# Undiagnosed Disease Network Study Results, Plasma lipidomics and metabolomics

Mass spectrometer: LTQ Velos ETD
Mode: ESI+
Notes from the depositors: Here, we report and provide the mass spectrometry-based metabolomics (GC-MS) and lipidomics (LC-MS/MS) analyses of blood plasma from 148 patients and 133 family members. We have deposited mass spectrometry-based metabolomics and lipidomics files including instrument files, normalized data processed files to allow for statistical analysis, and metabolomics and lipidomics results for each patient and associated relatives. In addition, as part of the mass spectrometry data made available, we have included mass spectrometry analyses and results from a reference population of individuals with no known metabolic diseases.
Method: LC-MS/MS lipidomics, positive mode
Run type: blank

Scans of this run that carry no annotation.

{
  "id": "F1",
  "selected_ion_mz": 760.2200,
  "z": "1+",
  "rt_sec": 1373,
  "peaks": [[147.0655, 40], [149.0447, 54], [151.0415, 9], [207.0327, 17], [221.0842, 53], [222.0844, 16], [223.0802, 14], [225.0424, 17], [239.0946, 7], [266.9986, 8], [281.0511, 100], [282.0510, 42], [283.0482, 53], [285.0087, 7], [299.0615, 33], [300.0609, 14], [301.0589, 17], [326.9641, 9], [327.9681, 6], [328.9636, 11], [341.0172, 57], [342.0178, 28], [343.0156, 47], [344.9731, 5], [355.0713, 29], [356.0704, 13], [357.0672, 24], [359.0288, 26], [360.0301, 11], [361.0265, 16], [415.0366, 25], [416.0378, 16], [417.0342, 37], [429.0886, 7], [431.0841, 11], [477.0009, 6]]
}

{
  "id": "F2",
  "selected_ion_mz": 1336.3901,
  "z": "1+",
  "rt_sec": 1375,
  "peaks": [[830.3714, 26], [1015.9444, 32], [1054.4012, 39], [1060.9518, 56], [1119.3981, 14], [1174.5544, 46], [1220.9640, 40], [1249.3812, 100], [1255.4818, 39], [1276.6464, 16], [1277.8954, 49], [1278.8385, 22], [1279.6823, 47], [1294.9252, 7], [1299.4678, 22], [1301.9418, 71], [1320.5048, 34]]
}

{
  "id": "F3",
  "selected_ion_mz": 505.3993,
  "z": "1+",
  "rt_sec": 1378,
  "peaks": [[99.9883, 67], [128.9532, 100], [169.7875, 65], [173.7855, 61], [174.1279, 70], [256.0602, 75], [310.0182, 66], [329.2429, 85], [378.8448, 71]]
}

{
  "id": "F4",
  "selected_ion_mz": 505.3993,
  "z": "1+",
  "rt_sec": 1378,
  "peaks": [[139.1049, 4], [165.0788, 4], [247.1518, 4], [249.1676, 5], [253.1710, 6], [281.1466, 15], [282.1024, 8], [283.0984, 17], [316.9620, 6], [329.3209, 17], [340.8922, 6], [343.2299, 5], [351.1545, 7], [355.2979, 4], [357.2468, 5], [375.4081, 5], [385.1652, 7], [389.0945, 9], [414.1948, 6], [417.2975, 6], [420.2981, 6], [420.9302, 10], [431.3540, 5], [432.1791, 4], [436.9274, 4], [445.1179, 20], [446.1712, 7], [447.2248, 28], [463.4173, 5], [467.5104, 4], [468.8482, 8], [486.7429, 15], [487.4672, 44], [488.2330, 33], [496.9214, 100], [499.3671, 10]]
}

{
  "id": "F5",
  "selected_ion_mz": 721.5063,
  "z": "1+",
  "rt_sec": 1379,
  "peaks": [[101.1112, 65], [187.8428, 85], [242.2555, 71], [272.2961, 84], [410.9556, 76], [437.2034, 99], [491.6627, 79], [507.3094, 70], [567.8069, 67], [577.0132, 79], [638.5453, 85], [667.4718, 100], [669.8300, 89]]
}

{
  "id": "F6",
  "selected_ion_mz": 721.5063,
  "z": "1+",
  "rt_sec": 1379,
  "peaks": [[269.0985, 7], [441.3332, 10], [443.3154, 8], [463.3959, 7], [469.3859, 6], [477.5494, 6], [529.2778, 7], [533.4695, 7], [547.2639, 8], [559.6171, 6], [586.1895, 6], [589.5416, 9], [595.2894, 10], [603.4107, 8], [605.1921, 20], [606.4847, 41], [619.8146, 7], [621.4532, 9], [622.8017, 11], [623.6186, 8], [636.4849, 43], [640.1634, 8], [646.0359, 7], [661.3636, 74], [662.7953, 19], [663.6288, 50], [667.4622, 8], [676.3431, 8], [677.3174, 10], [679.2893, 6], [685.5822, 40], [694.6360, 26], [702.5934, 40], [703.6693, 100], [704.6465, 69], [712.4763, 12]]
}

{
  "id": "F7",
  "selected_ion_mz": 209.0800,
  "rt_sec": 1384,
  "peaks": [[149.0309, 100], [167.0227, 49], [191.0833, 77]]
}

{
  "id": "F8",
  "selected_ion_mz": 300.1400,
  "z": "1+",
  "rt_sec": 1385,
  "peaks": [[158.1680, 24], [170.0452, 24], [229.2174, 35], [241.0706, 26], [243.1971, 39], [257.1138, 48], [259.0202, 46], [265.0101, 20], [283.1734, 100]]
}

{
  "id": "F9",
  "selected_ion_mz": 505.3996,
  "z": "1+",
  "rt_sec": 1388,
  "peaks": [[174.1848, 9], [253.1326, 12], [281.1730, 5], [283.1636, 22], [294.7516, 8], [320.0938, 4], [329.3877, 9], [343.1548, 5], [361.6578, 4], [373.1526, 5], [385.1859, 6], [387.0920, 4], [389.2422, 12], [403.1280, 4], [406.3344, 7], [415.0948, 4], [417.2512, 10], [419.9214, 11], [421.1761, 5], [423.2437, 5], [445.2461, 25], [446.9459, 44], [447.8529, 4], [460.9252, 11], [461.8407, 5], [463.3096, 9], [469.1546, 10], [470.0113, 8], [477.4048, 6], [479.9839, 4], [487.4924, 75], [488.4388, 20], [489.1837, 4], [494.2009, 9], [496.9561, 100], [499.0543, 5]]
}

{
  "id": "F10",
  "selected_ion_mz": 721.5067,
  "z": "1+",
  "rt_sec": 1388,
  "peaks": [[221.7744, 89], [318.1429, 85], [371.1749, 100], [395.1468, 98], [458.3227, 84], [465.2777, 65], [543.2069, 80]]
}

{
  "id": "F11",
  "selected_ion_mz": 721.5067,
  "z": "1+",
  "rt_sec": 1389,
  "peaks": [[437.2955, 11], [443.1943, 7], [464.5400, 9], [537.5665, 10], [549.4826, 8], [572.8378, 9], [575.6140, 12], [576.7379, 8], [581.6730, 9], [592.3497, 8], [595.4968, 21], [603.2725, 10], [605.2419, 24], [606.6786, 35], [616.8059, 7], [623.6577, 18], [625.3368, 9], [636.4641, 32], [637.1452, 8], [639.3837, 29], [645.6263, 8], [653.7480, 12], [659.7909, 11], [660.7257, 13], [661.5294, 53], [662.3823, 9], [663.5627, 63], [664.2517, 7], [665.4805, 14], [685.6299, 34], [692.5546, 9], [694.6130, 28], [702.6327, 66], [703.7240, 100], [704.5460, 47], [713.2765, 7]]
}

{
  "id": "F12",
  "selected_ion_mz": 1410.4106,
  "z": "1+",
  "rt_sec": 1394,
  "peaks": [[622.2991, 5], [829.2590, 18], [956.7346, 23], [959.7841, 18], [990.0081, 3], [1105.1250, 3], [1240.6141, 13], [1266.5189, 10], [1320.6707, 3], [1326.4297, 26], [1332.0718, 3], [1346.1425, 4], [1348.3705, 10], [1352.0959, 11], [1353.5544, 27], [1354.8807, 6], [1356.5946, 7], [1367.3239, 12], [1375.9580, 10], [1380.8274, 41], [1383.0526, 40], [1392.1768, 5], [1393.4036, 94], [1395.3868, 4], [1396.7988, 60], [1410.3961, 100]]
}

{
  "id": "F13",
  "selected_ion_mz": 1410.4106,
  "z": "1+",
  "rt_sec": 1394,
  "peaks": [[297.0872, 23], [518.9951, 20], [646.0054, 17], [1027.7899, 51], [1055.6251, 46], [1103.0604, 11], [1106.9475, 11], [1195.9203, 36], [1223.2004, 22], [1251.3618, 35], [1270.6716, 33], [1307.5879, 30], [1320.1470, 28], [1325.4642, 30], [1329.2869, 12], [1348.0468, 19], [1350.1670, 52], [1352.0298, 44], [1352.7079, 100], [1356.4028, 30], [1361.6456, 49], [1366.4004, 32], [1381.8990, 51], [1384.1444, 18], [1386.9902, 22], [1392.1460, 20], [1392.7986, 36]]
}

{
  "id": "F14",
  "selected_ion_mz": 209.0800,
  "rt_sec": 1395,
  "peaks": [[149.0389, 100], [167.0218, 51], [191.0579, 82]]
}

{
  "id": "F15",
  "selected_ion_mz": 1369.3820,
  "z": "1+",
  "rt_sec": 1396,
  "peaks": [[281.0710, 12], [326.1253, 3], [327.0364, 13], [341.0324, 25], [342.2087, 3], [355.1246, 39], [356.9968, 9], [360.1865, 4], [371.2429, 19], [372.2222, 12], [373.4040, 5], [429.0102, 22], [430.1530, 7], [431.1156, 12], [431.9251, 4], [445.1630, 15], [503.2045, 20], [503.8673, 6], [505.2214, 7], [541.3917, 15], [576.6897, 5], [651.2325, 4], [668.2762, 8], [873.5168, 5], [891.2549, 19], [948.3413, 4], [1095.3842, 5], [1310.9647, 9], [1312.6786, 6], [1328.9762, 10], [1333.1072, 4], [1334.3071, 24], [1335.1523, 100], [1335.7781, 5], [1348.3912, 12], [1351.8466, 4]]
}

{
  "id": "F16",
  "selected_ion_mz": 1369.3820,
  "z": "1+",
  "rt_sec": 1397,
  "peaks": [[298.1083, 2], [325.2200, 6], [327.1025, 4], [328.0573, 2], [341.0515, 21], [341.8903, 8], [355.1098, 19], [356.1754, 23], [369.2785, 4], [371.1086, 6], [415.1505, 7], [429.1752, 100], [430.1630, 15], [445.2648, 9], [503.1136, 17], [504.2389, 33], [577.1395, 2], [578.3671, 4], [798.1594, 3], [1116.8235, 4], [1123.7964, 9], [1214.9175, 2], [1284.0825, 18], [1289.4862, 8], [1306.8864, 3], [1311.3213, 15], [1311.9821, 3], [1316.8558, 4], [1317.8110, 2], [1326.1735, 6], [1327.3269, 3], [1331.8469, 5], [1332.6826, 15], [1333.6492, 19], [1334.4076, 69]]
}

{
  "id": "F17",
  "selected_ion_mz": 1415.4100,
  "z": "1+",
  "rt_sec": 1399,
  "peaks": [[366.2202, 37], [417.3376, 47], [487.0261, 39], [509.3246, 9], [981.0994, 31], [1001.6503, 68], [1102.6229, 60], [1301.6984, 15], [1320.1431, 100], [1325.2358, 11], [1339.8979, 35], [1356.2494, 27], [1358.1788, 51], [1360.3234, 55], [1368.1403, 16], [1372.3818, 31], [1377.2980, 20], [1389.5326, 68], [1397.6337, 75], [1398.3658, 46]]
}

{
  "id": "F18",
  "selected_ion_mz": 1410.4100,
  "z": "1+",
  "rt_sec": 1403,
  "peaks": [[441.1607, 15], [670.5177, 61], [675.4777, 52], [681.6107, 40], [982.6862, 73], [1006.6365, 40], [1072.9385, 58], [1133.0297, 18], [1208.5387, 74], [1223.6427, 64], [1238.8820, 59], [1284.1018, 50], [1303.2399, 89], [1307.8644, 29], [1321.7797, 38], [1326.5375, 53], [1350.0280, 35], [1352.2030, 95], [1352.9545, 85], [1365.6171, 44], [1376.6559, 12], [1381.3687, 42], [1393.2550, 100]]
}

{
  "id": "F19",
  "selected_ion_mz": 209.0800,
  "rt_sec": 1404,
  "peaks": [[149.0356, 100], [166.9960, 46], [190.9767, 87]]
}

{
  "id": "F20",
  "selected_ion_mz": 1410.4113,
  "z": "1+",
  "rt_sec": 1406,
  "peaks": [[904.9839, 12], [958.5326, 13], [976.4480, 44], [981.1445, 19], [999.7465, 18], [1019.5782, 13], [1034.6245, 10], [1050.5292, 14], [1214.7360, 12], [1259.8531, 15], [1270.6062, 23], [1276.8740, 9], [1277.7026, 13], [1291.5436, 13], [1292.9541, 23], [1303.0654, 11], [1313.4912, 10], [1325.4457, 11], [1326.2499, 22], [1328.2604, 17], [1328.9143, 16], [1336.0787, 35], [1347.0364, 26], [1350.9922, 31], [1352.0150, 64], [1358.3585, 15], [1361.9491, 15], [1362.8015, 8], [1367.9982, 10], [1371.9575, 11], [1374.3177, 42], [1375.7435, 22], [1390.2159, 13], [1391.1113, 27], [1392.1333, 100], [1392.9707, 60]]
}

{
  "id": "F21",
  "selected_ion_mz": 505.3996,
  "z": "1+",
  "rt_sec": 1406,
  "peaks": [[197.2132, 6], [221.0117, 7], [237.0823, 6], [243.1125, 8], [252.9925, 24], [257.2745, 5], [283.2712, 6], [329.3162, 21], [335.4134, 6], [349.3289, 6], [351.2461, 12], [363.7845, 8], [365.3007, 6], [376.1973, 6], [387.1678, 6], [387.9102, 6], [389.2817, 7], [391.3109, 5], [420.4764, 11], [423.3311, 5], [429.4223, 5], [431.4008, 16], [445.3515, 31], [446.1839, 8], [447.2556, 47], [448.1272, 8], [455.6924, 5], [459.5206, 11], [463.3492, 7], [469.0866, 8], [487.4458, 100], [488.5223, 20], [496.2029, 23], [496.8875, 85], [497.4966, 47], [499.8323, 10]]
}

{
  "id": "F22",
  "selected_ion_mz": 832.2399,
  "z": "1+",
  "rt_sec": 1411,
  "peaks": [[147.0656, 18], [149.0448, 21], [207.0325, 11], [221.0844, 52], [225.0429, 10], [239.0951, 8], [266.9989, 16], [281.0512, 57], [285.0096, 12], [295.1029, 2], [299.0619, 20], [326.9662, 8], [341.0177, 31], [344.9766, 5], [355.0701, 100], [359.0287, 11], [400.9846, 13], [415.0368, 23], [429.0887, 6], [489.0558, 2]]
}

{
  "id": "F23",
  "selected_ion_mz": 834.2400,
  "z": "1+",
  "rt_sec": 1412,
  "peaks": [[147.0656, 35], [149.0448, 35], [151.0415, 5], [207.0325, 13], [221.0843, 72], [222.0849, 18], [223.0805, 18], [225.0430, 16], [239.0951, 13], [266.9987, 21], [267.9987, 6], [268.9969, 6], [281.0512, 69], [282.0514, 25], [283.0483, 29], [285.0103, 14], [286.0096, 6], [299.0616, 24], [300.0615, 9], [301.0594, 11], [326.9660, 8], [341.0178, 34], [342.0181, 17], [343.0155, 19], [355.0700, 100], [356.0708, 50], [357.0675, 69], [359.0283, 10], [361.0273, 6], [400.9831, 13], [401.9848, 6], [402.9828, 11], [415.0375, 17], [416.0367, 11], [417.0361, 22], [431.0884, 5]]
}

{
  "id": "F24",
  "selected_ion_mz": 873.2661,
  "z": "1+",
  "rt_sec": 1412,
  "peaks": [[168.9801, 5], [216.2090, 5], [232.1492, 5], [249.9203, 4], [307.2542, 5], [309.2784, 100], [310.2826, 12], [356.8002, 5], [437.7744, 4], [655.7950, 5], [809.8167, 4], [850.3653, 6]]
}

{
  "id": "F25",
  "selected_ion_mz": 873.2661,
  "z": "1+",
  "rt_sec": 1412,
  "peaks": [[265.1748, 3], [266.2679, 2], [273.1108, 4], [300.2400, 2], [307.2103, 5], [308.6691, 5], [309.2978, 100], [310.3428, 12], [575.6606, 2], [593.5282, 4], [616.6804, 2], [687.7072, 5], [701.5442, 2], [757.5766, 4], [787.4673, 2], [797.9890, 2], [809.7747, 2], [813.0081, 11], [813.7926, 8], [814.8869, 5], [815.7806, 5], [826.7162, 5], [836.7241, 6], [837.4099, 4], [838.7792, 12], [855.0192, 16], [855.8818, 13], [856.7458, 12], [859.0329, 3]]
}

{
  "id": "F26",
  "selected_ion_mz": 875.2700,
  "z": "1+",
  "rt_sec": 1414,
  "peaks": [[251.1577, 19], [309.2515, 24], [311.3587, 15], [400.3354, 11], [561.3344, 20], [580.4319, 11], [601.7056, 25], [631.5798, 26], [651.2861, 34], [676.7654, 28], [689.7728, 29], [713.5095, 11], [714.7717, 38], [715.4847, 10], [740.9232, 24], [753.7742, 19], [764.7539, 18], [790.7525, 26], [793.6093, 30], [799.4780, 34], [801.0594, 14], [801.8484, 43], [808.4824, 49], [812.8586, 32], [814.4762, 16], [815.0989, 15], [817.5468, 45], [823.6990, 21], [827.6508, 20], [838.7142, 35], [839.6071, 42], [840.4933, 100], [841.5421, 24], [842.5530, 27], [857.6163, 28], [858.8050, 55]]
}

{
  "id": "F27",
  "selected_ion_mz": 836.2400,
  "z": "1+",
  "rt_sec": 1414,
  "peaks": [[147.0655, 31], [149.0447, 39], [149.0624, 11], [151.0410, 9], [207.0316, 16], [221.0842, 62], [222.0849, 26], [223.0807, 34], [225.0430, 13], [239.0957, 10], [266.9987, 18], [268.9952, 12], [281.0511, 50], [282.0516, 32], [283.0481, 47], [284.0475, 14], [285.0090, 10], [287.0077, 8], [299.0601, 16], [300.0612, 10], [301.0587, 15], [326.9649, 7], [341.0179, 17], [342.0177, 19], [343.0146, 32], [344.0158, 10], [355.0700, 56], [356.0700, 53], [357.0672, 100], [358.0677, 35], [359.0653, 28], [361.0261, 13], [402.9809, 17], [417.0347, 21], [418.0361, 9], [419.0315, 11]]
}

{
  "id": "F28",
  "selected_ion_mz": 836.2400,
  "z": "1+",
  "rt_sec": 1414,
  "peaks": [[221.1204, 3], [223.0642, 6], [267.0787, 9], [267.9700, 3], [268.9666, 10], [270.1193, 4], [281.0802, 16], [282.0527, 11], [283.0426, 21], [284.1279, 5], [284.9844, 6], [299.0684, 2], [301.1396, 3], [341.0192, 4], [342.0734, 3], [342.9776, 6], [355.0798, 58], [356.1148, 47], [357.0894, 100], [358.0561, 41], [359.0621, 28], [417.0633, 4], [429.1239, 3], [430.1166, 7], [431.1390, 12], [432.0970, 8], [433.0598, 5], [503.2347, 5], [504.1705, 3], [505.1769, 18], [506.1623, 9], [507.1138, 12], [578.2199, 3], [580.4105, 4], [581.2227, 5], [819.0062, 14]]
}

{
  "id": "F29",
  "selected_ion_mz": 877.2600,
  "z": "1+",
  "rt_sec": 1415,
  "peaks": [[312.3436, 10], [343.0885, 11], [442.3728, 18], [497.4830, 11], [577.6076, 12], [670.5249, 19], [723.0396, 24], [729.5488, 17], [737.8177, 11], [742.4484, 12], [745.6378, 24], [759.2471, 12], [761.1906, 17], [772.4556, 17], [777.4380, 12], [787.7098, 19], [795.6495, 32], [799.7149, 22], [806.6048, 14], [817.4693, 40], [818.6001, 24], [819.5893, 17], [821.6664, 15], [840.7185, 64], [841.6452, 31], [842.5749, 24], [843.8557, 19], [846.7543, 23], [848.7331, 49], [851.8892, 19], [852.6918, 13], [858.7879, 54], [859.8441, 100], [860.7520, 23], [868.8878, 13], [873.4680, 15]]
}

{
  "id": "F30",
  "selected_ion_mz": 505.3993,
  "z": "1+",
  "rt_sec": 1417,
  "peaks": [[174.1321, 5], [221.0914, 4], [253.0811, 21], [281.0678, 15], [282.0703, 7], [283.1394, 17], [305.2531, 3], [311.3427, 3], [329.3283, 12], [343.1242, 5], [379.4319, 4], [384.4503, 5], [385.3065, 4], [387.2762, 10], [389.1768, 7], [393.4168, 5], [405.2573, 3], [416.2569, 7], [417.0899, 4], [420.0159, 4], [421.1327, 5], [423.1046, 7], [431.2355, 6], [445.1107, 29], [447.2044, 19], [448.1725, 4], [448.9857, 5], [458.3017, 5], [463.1689, 5], [469.3344, 10], [478.2511, 8], [487.4963, 38], [488.4579, 11], [489.2441, 4], [496.2720, 6], [497.1254, 100]]
}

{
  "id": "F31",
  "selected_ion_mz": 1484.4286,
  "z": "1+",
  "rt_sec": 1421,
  "peaks": [[879.5519, 55], [1202.1064, 8], [1296.4816, 19], [1366.9376, 15], [1417.1575, 19], [1421.1927, 43], [1422.0710, 12], [1426.7216, 46], [1428.1598, 57], [1429.2793, 20], [1437.2441, 31], [1438.7435, 67], [1447.1152, 20], [1457.7096, 100], [1466.9640, 24]]
}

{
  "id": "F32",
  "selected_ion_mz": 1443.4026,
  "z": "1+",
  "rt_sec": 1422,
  "peaks": [[325.0148, 10], [340.9022, 6], [342.3059, 4], [345.0249, 4], [355.1102, 44], [357.1960, 15], [415.1396, 5], [416.1846, 5], [417.0992, 4], [429.1230, 21], [430.1279, 23], [431.1865, 20], [445.3112, 2], [501.4263, 2], [504.1177, 13], [505.2703, 2], [569.8804, 7], [578.1191, 3], [579.2979, 2], [741.9854, 4], [803.3993, 4], [872.7994, 3], [875.3085, 4], [1037.4202, 7], [1187.4679, 3], [1270.5629, 9], [1385.8158, 5], [1390.4274, 7], [1391.4958, 2], [1393.5345, 15], [1407.4773, 19], [1408.7671, 99], [1409.5210, 100], [1426.4515, 10], [1427.3158, 3]]
}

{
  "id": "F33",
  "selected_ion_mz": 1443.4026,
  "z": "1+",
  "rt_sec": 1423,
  "peaks": [[325.0027, 12], [326.9400, 5], [328.1304, 2], [341.0515, 10], [342.0052, 5], [355.0419, 35], [356.0119, 31], [369.0233, 3], [415.0217, 3], [415.8666, 3], [429.1557, 35], [430.1260, 14], [445.1485, 4], [446.0720, 11], [503.0218, 18], [504.1074, 7], [519.0542, 3], [520.2134, 8], [651.5721, 2], [1038.4641, 3], [1095.1267, 4], [1169.2623, 4], [1170.3833, 6], [1185.7230, 6], [1325.4641, 8], [1328.5575, 4], [1359.0765, 2], [1390.2299, 4], [1391.3961, 2], [1392.1240, 16], [1394.8081, 3], [1399.3136, 2], [1406.2615, 19], [1407.2916, 49], [1408.2307, 100], [1425.3982, 2]]
}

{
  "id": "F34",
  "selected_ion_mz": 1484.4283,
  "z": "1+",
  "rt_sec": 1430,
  "peaks": [[618.3994, 24], [896.8425, 12], [973.6523, 14], [1126.0400, 9], [1173.0786, 10], [1203.5715, 43], [1382.9507, 11], [1425.1136, 68], [1427.6801, 39], [1428.9740, 28], [1438.8998, 23], [1440.8224, 29], [1452.0795, 41], [1458.5446, 77], [1467.0056, 21], [1468.1538, 100]]
}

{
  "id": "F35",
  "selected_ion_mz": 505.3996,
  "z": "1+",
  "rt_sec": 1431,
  "peaks": [[193.0070, 6], [235.2131, 7], [252.9964, 25], [277.1116, 5], [281.1563, 11], [329.3171, 19], [338.6679, 6], [351.3580, 6], [363.0334, 6], [365.0562, 9], [379.2664, 6], [387.3603, 10], [393.2715, 6], [400.8013, 7], [417.0676, 16], [419.4371, 8], [422.8894, 7], [431.4185, 7], [443.1372, 6], [445.2307, 42], [447.0962, 33], [448.0811, 8], [449.3386, 6], [455.4897, 6], [460.3010, 8], [461.0150, 8], [462.7721, 9], [467.1030, 7], [469.3967, 18], [470.2300, 7], [487.2511, 85], [488.3997, 29], [496.0106, 17], [496.8167, 73], [497.5143, 25], [505.4017, 100]]
}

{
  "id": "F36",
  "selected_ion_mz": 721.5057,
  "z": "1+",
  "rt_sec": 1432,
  "peaks": [[123.1553, 52], [155.9203, 46], [162.1658, 54], [217.0871, 51], [254.1579, 56], [265.9524, 54], [327.7150, 53], [372.4008, 48], [376.7398, 49], [498.2401, 60], [582.7708, 59], [590.7648, 56], [594.3475, 57], [595.3296, 53], [658.8272, 71], [663.0292, 47], [663.0901, 46], [663.6037, 91], [667.4758, 100], [672.1560, 53], [685.7668, 48]]
}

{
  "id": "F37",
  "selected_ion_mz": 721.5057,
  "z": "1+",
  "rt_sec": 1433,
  "peaks": [[309.2960, 5], [410.3026, 7], [437.2745, 8], [439.2695, 5], [443.5428, 7], [454.4182, 14], [521.3943, 9], [533.1534, 6], [538.9046, 7], [559.0962, 8], [589.5237, 6], [592.4164, 6], [595.4981, 18], [603.3120, 10], [605.6297, 7], [606.6907, 29], [623.6848, 7], [635.6260, 7], [636.3293, 9], [636.9366, 13], [638.4914, 7], [648.1874, 7], [660.8580, 15], [661.5101, 42], [662.6503, 21], [663.6068, 38], [675.4917, 5], [684.8307, 7], [685.7123, 14], [690.6228, 12], [694.6599, 13], [702.8120, 57], [703.7703, 100], [704.6313, 30], [709.8152, 6], [711.7853, 5]]
}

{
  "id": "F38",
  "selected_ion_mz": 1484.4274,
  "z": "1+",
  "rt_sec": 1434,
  "peaks": [[511.3553, 13], [566.5670, 15], [874.8022, 14], [1013.5505, 14], [1036.3230, 16], [1054.1990, 17], [1060.8828, 14], [1135.7153, 14], [1155.4690, 21], [1183.0570, 29], [1228.3507, 22], [1250.6390, 13], [1301.8717, 15], [1310.3154, 15], [1369.2972, 21], [1394.3121, 21], [1395.3859, 13], [1399.2213, 26], [1416.8871, 31], [1419.2229, 16], [1421.9869, 12], [1424.2861, 32], [1425.3362, 43], [1426.6317, 97], [1429.0945, 33], [1430.0635, 17], [1437.4218, 20], [1441.8142, 26], [1442.5691, 13], [1446.8486, 20], [1448.3506, 39], [1449.3436, 24], [1450.3843, 28], [1454.8407, 21], [1466.1957, 71], [1467.1918, 100]]
}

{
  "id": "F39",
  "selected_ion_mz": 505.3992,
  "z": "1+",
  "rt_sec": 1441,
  "peaks": [[221.1392, 7], [235.2131, 5], [252.9816, 28], [281.0135, 23], [282.1389, 4], [283.0750, 10], [301.1552, 8], [329.1631, 14], [357.2749, 7], [362.1006, 4], [375.3329, 7], [383.4208, 5], [384.6595, 7], [386.7274, 6], [387.4583, 5], [389.0171, 9], [417.0528, 9], [420.9683, 5], [423.7444, 6], [429.3292, 5], [431.1823, 5], [445.1455, 35], [446.9169, 40], [448.1284, 18], [455.3855, 6], [459.2559, 4], [467.3731, 5], [469.2069, 14], [470.2177, 6], [477.3505, 7], [486.6599, 17], [487.3954, 68], [488.3234, 31], [496.7738, 59], [497.5170, 16], [505.4050, 100]]
}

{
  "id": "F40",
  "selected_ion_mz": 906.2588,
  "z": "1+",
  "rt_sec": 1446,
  "peaks": [[147.0657, 25], [149.0450, 28], [207.0326, 22], [209.0118, 2], [221.0845, 78], [225.0431, 22], [239.0952, 12], [266.9992, 21], [281.0514, 62], [285.0099, 15], [295.1034, 5], [299.0620, 20], [324.9859, 3], [326.9664, 8], [341.0180, 97], [344.9774, 4], [355.0704, 100], [359.0288, 33], [400.9850, 21], [415.0372, 18], [418.9953, 3], [429.0888, 31], [475.0032, 6], [489.0557, 3]]
}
